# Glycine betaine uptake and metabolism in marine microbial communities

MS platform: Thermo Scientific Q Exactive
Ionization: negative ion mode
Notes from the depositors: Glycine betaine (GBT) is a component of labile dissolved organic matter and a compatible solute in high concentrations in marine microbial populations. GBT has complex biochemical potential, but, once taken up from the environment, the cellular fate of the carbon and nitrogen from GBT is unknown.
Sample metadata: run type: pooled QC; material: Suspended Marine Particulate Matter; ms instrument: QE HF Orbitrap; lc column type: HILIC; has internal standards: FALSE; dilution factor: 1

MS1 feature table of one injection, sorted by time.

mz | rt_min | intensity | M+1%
111.0189 | 5.96 | 2.1e5 | -
123.0554 | 5.98 | 6.3e5 | -
111.0553 | 5.98 | 6.0e5 | -
131.0354 | 5.98 | 5.1e5 | -
150.0665 | 5.98 | 5.1e5 | -
134.0351 | 5.98 | 5.1e5 | -
136.0507 | 5.98 | 5.1e5 | -
121.0509 | 5.98 | 4.9e5 | -
120.0557 | 5.98 | 4.9e5 | -
107.0434 | 5.98 | 4.8e5 | -
148.0508 | 5.98 | 4.5e5 | -
81.0446 | 5.98 | 4.5e5 | -
163.0618 | 5.98 | 4.4e5 | -
118.0400 | 5.98 | 3.4e5 | -
147.0668 | 5.98 | 3.2e5 | -
114.0186 | 5.98 | 2.5e5 | -
92.0495 | 6.01 | 1.3e5 | -
154.0867 | 6.04 | 9.8e4 | -
80.9156 | 6.04 | 9.2e4 | -
82.0399 | 6.10 | 6.3e5 | -
145.0511 | 6.10 | 4.8e5 | -
92.0243 | 6.10 | 4.5e5 | -
82.0287 | 6.10 | 4.2e5 | -
68.0131 | 6.10 | 3.0e5 | -
96.0556 | 6.10 | 2.0e5 | -
99.0189 | 6.10 | 1.7e5 | -
185.9697 | 6.10 | 1.0e5 | -
228.0495 | 6.12 | 1.3e5 | -
325.0091 | 6.12 | 1.2e5 | -
139.0584 | 6.15 | 5.7e5 | -
114.9352 | 6.16 | 6.2e5 | -
61.0052 | 6.16 | 1.9e5 | -
219.0441 | 6.16 | 1.9e5 | -
112.9982 | 6.18 | 1.1e5 | -
146.0239 | 6.18 | 9.0e4 | -
65.0134 | 6.19 | 4.7e5 | -
124.0506 | 6.19 | 2.1e5 | -
159.0668 | 6.19 | 1.6e5 | -
145.0511 | 6.21 | 3.6e5 | -
130.0401 | 6.21 | 2.1e5 | -
63.9995 | 6.21 | 1.4e5 | -
171.1020 | 6.24 | 9.6e4 | -
117.0183 | 6.25 | 8.0e4 | -
114.9352 | 6.27 | 6.1e5 | -
61.0271 | 6.27 | 2.9e5 | -
285.0165 | 6.27 | 2.4e5 | -
560.8764 | 6.27 | 1.0e5 | -
60.9783 | 6.33 | 2.2e5 | -
281.9978 | 6.33 | 8.9e4 | -
61.0169 | 6.36 | 4.9e5 | -
239.1401 | 6.36 | 1.3e5 | -
154.0866 | 6.36 | 1.1e5 | -
72.9920 | 6.36 | 1.0e5 | -
82.0399 | 6.38 | 5.6e5 | -
68.0131 | 6.38 | 3.4e5 | -
60.9670 | 6.38 | 2.9e5 | -
61.0052 | 6.38 | 2.0e5 | -
107.0240 | 6.38 | 1.6e5 | -
96.0080 | 6.38 | 1.4e5 | -
336.3279 | 6.38 | 1.3e5 | -
60.9736 | 6.39 | 2.2e5 | -
163.0617 | 6.41 | 4.3e5 | -
138.0665 | 6.41 | 2.0e5 | -
147.0667 | 6.41 | 1.7e5 | -
124.0507 | 6.41 | 1.6e5 | -
96.0557 | 6.41 | 1.1e5 | -
115.0391 | 6.42 | 1.3e5 | -
76.9688 | 6.42 | 1.3e5 | -
61.9981 | 6.44 | 2.5e5 | -
137.0349 | 6.44 | 1.1e5 | -
87.0077 | 6.45 | 9.4e4 | -
280.2653 | 6.48 | 8.0e4 | -
120.0557 | 6.51 | 4.5e5 | -
171.0670 | 6.51 | 4.4e5 | -
130.0401 | 6.51 | 4.4e5 | -
105.0447 | 6.51 | 4.3e5 | -
157.0513 | 6.51 | 3.4e5 | -
107.0434 | 6.51 | 3.2e5 | -
144.0559 | 6.51 | 1.6e5 | -
61.0101 | 6.53 | 1.7e5 | -
238.1280 | 6.54 | 1.0e5 | -
114.0186 | 6.56 | 1.5e5 | -
96.0081 | 6.56 | 9.6e4 | -
60.8697 | 6.58 | 6.4e5 | -
60.9667 | 6.58 | 2.6e5 | -
165.0187 | 6.59 | 3.5e5 | -
213.0736 | 6.59 | 1.8e5 | -
138.0188 | 6.59 | 1.0e5 | -
74.9927 | 6.59 | 1.0e5 | -
336.3277 | 6.59 | 8.7e4 | -
103.9979 | 6.61 | 2.9e5 | -
60.9570 | 6.62 | 2.5e5 | -
117.9277 | 6.64 | 2.0e5 | -
82.0399 | 6.67 | 6.5e5 | -
121.0510 | 6.67 | 5.9e5 | -
120.0557 | 6.67 | 5.8e5 | -
163.0618 | 6.67 | 5.0e5 | -
131.0354 | 6.67 | 4.8e5 | -
136.0508 | 6.67 | 4.6e5 | -
133.0511 | 6.67 | 4.4e5 | -
